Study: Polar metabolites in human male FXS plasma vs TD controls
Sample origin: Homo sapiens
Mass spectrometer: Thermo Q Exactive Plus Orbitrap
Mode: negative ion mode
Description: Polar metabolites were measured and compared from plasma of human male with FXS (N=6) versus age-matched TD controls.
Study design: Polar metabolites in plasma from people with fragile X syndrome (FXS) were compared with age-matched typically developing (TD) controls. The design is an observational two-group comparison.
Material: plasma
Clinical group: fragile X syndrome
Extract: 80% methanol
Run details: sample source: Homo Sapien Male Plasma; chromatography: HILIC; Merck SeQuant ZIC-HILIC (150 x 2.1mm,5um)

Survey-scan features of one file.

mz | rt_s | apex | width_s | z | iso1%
78.958 | 451 | 1.1e5 | 7 | - | -
94.992 | 451 | 1.1e5 | 17 | - | -
199.953 | 451 | 9.9e4 | 6 | - | -
346.879 | 451 | 9.6e4 | 8 | 1 | 24
293.891 | 451 | 9.1e4 | 9 | - | -
224.040 | 451 | 8.0e4 | 6 | - | -
159.844 | 451 | 8.0e4 | 9 | - | -
316.902 | 451 | 7.3e4 | 10 | - | -
270.798 | 451 | 7.0e4 | 14 | - | -
484.880 | 451 | 6.5e4 | 10 | - | -
329.923 | 451 | 3.3e5 | 9 | - | -
441.000 | 451 | 6.6e4 | 10 | 1 | 17
162.842 | 453 | 8.0e5 | 14 | - | -
284.049 | 453 | 6.5e5 | 9 | - | -
211.931 | 453 | 5.3e5 | 16 | - | -
363.023 | 453 | 4.6e5 | 10 | 1 | 18
285.062 | 453 | 3.3e5 | 11 | - | -
166.835 | 453 | 3.0e5 | 13 | - | -
277.931 | 453 | 1.8e5 | 9 | 1 | 10
207.067 | 453 | 1.6e5 | 7 | - | -
197.022 | 453 | 1.5e5 | 16 | - | -
148.863 | 453 | 1.5e5 | 16 | - | -
150.886 | 453 | 1.2e5 | 16 | - | -
155.910 | 453 | 1.1e5 | 13 | - | -
151.039 | 453 | 9.7e4 | 41 | - | -
236.077 | 453 | 9.7e4 | 9 | - | -
262.784 | 453 | 8.8e4 | 13 | - | -
161.841 | 453 | 8.8e4 | 10 | - | -
371.009 | 453 | 7.1e4 | 10 | - | -
264.781 | 453 | 6.5e4 | 11 | - | -
362.027 | 453 | 1.3e5 | 11 | - | -
279.039 | 453 | 8.6e4 | 14 | - | -
290.088 | 454 | 6.0e5 | 7 | 1 | 11
129.031 | 454 | 4.4e5 | 23 | - | -
361.091 | 454 | 2.5e5 | 14 | 1 | 14
280.104 | 454 | 1.6e5 | 9 | - | -
130.956 | 454 | 1.4e5 | 19 | - | -
146.045 | 454 | 1.3e5 | 23 | - | -
267.035 | 454 | 1.2e5 | 10 | - | -
152.883 | 454 | 1.1e5 | 17 | - | -
170.023 | 454 | 1.0e5 | 16 | - | -
130.035 | 454 | 8.1e4 | 14 | - | -
328.062 | 454 | 7.0e4 | 6 | - | -
247.040 | 454 | 6.9e4 | 14 | - | -
295.026 | 454 | 6.6e4 | 10 | - | -
223.028 | 454 | 6.6e4 | 10 | - | -
132.867 | 455 | 7.1e5 | 16 | - | -
134.864 | 455 | 3.9e5 | 21 | - | -
191.019 | 455 | 2.5e5 | 17 | - | -
136.862 | 455 | 2.2e5 | 24 | - | -
250.093 | 455 | 1.9e5 | 9 | - | -
167.836 | 455 | 1.8e5 | 24 | - | -
326.065 | 455 | 1.6e5 | 6 | - | -
171.830 | 455 | 1.2e5 | 10 | - | -
275.054 | 455 | 9.9e4 | 16 | - | -
187.097 | 455 | 9.7e4 | 14 | - | -
102.018 | 455 | 8.2e4 | 23 | - | -
166.012 | 455 | 7.6e4 | 6 | - | -
157.061 | 455 | 6.7e4 | 11 | - | -
650.140 | 455 | 6.4e4 | 17 | - | -
199.804 | 457 | 6.7e5 | 23 | - | -
203.067 | 457 | 4.0e5 | 7 | - | -
319.007 | 457 | 2.5e5 | 8 | 1 | 16
169.833 | 457 | 2.2e5 | 21 | - | -
116.034 | 457 | 1.8e5 | 70 | - | -
201.801 | 457 | 1.5e5 | 21 | - | -
369.121 | 457 | 1.4e5 | 10 | - | -
84.942 | 457 | 9.1e4 | 10 | - | -
318.010 | 457 | 8.9e4 | 7 | - | -
109.028 | 457 | 7.4e4 | 13 | - | -
260.980 | 457 | 1.5e5 | 9 | - | -
96.976 | 458 | 6.4e5 | 10 | - | -
176.825 | 458 | 3.5e5 | 27 | - | -
145.013 | 458 | 1.5e5 | 20 | - | -
139.050 | 458 | 1.2e5 | 7 | - | -
138.019 | 458 | 1.1e5 | 29 | - | -
157.086 | 458 | 1.1e5 | 34 | - | -
175.828 | 458 | 9.2e4 | 9 | - | -
193.815 | 458 | 7.4e4 | 6 | - | -
167.057 | 458 | 7.3e4 | 9 | - | -
321.083 | 458 | 6.8e4 | 9 | - | -
118.050 | 460 | 5.8e5 | 4 | - | -
258.982 | 460 | 1.2e5 | 9 | - | -
117.055 | 460 | 7.4e4 | 7 | - | -
152.034 | 460 | 7.2e4 | 19 | - | -
185.046 | 460 | 6.9e4 | 6 | - | -
105.045 | 461 | 6.4e5 | 10 | - | -
255.822 | 461 | 6.2e5 | 4 | - | -
257.819 | 461 | 5.6e5 | 5 | - | -
133.051 | 461 | 5.0e5 | 9 | - | -
215.041 | 461 | 1.9e5 | 16 | - | -
259.816 | 461 | 1.8e5 | 6 | - | -
111.055 | 461 | 1.1e5 | 21 | - | -
146.024 | 461 | 9.7e4 | 11 | - | -
221.842 | 461 | 9.2e4 | 4 | - | -
215.017 | 461 | 8.0e4 | 6 | - | -
297.823 | 461 | 7.7e4 | 4 | - | -
199.073 | 461 | 7.6e4 | 6 | - | -
194.939 | 463 | 9.0e4 | 7 | - | -
141.066 | 463 | 6.9e4 | 6 | - | -
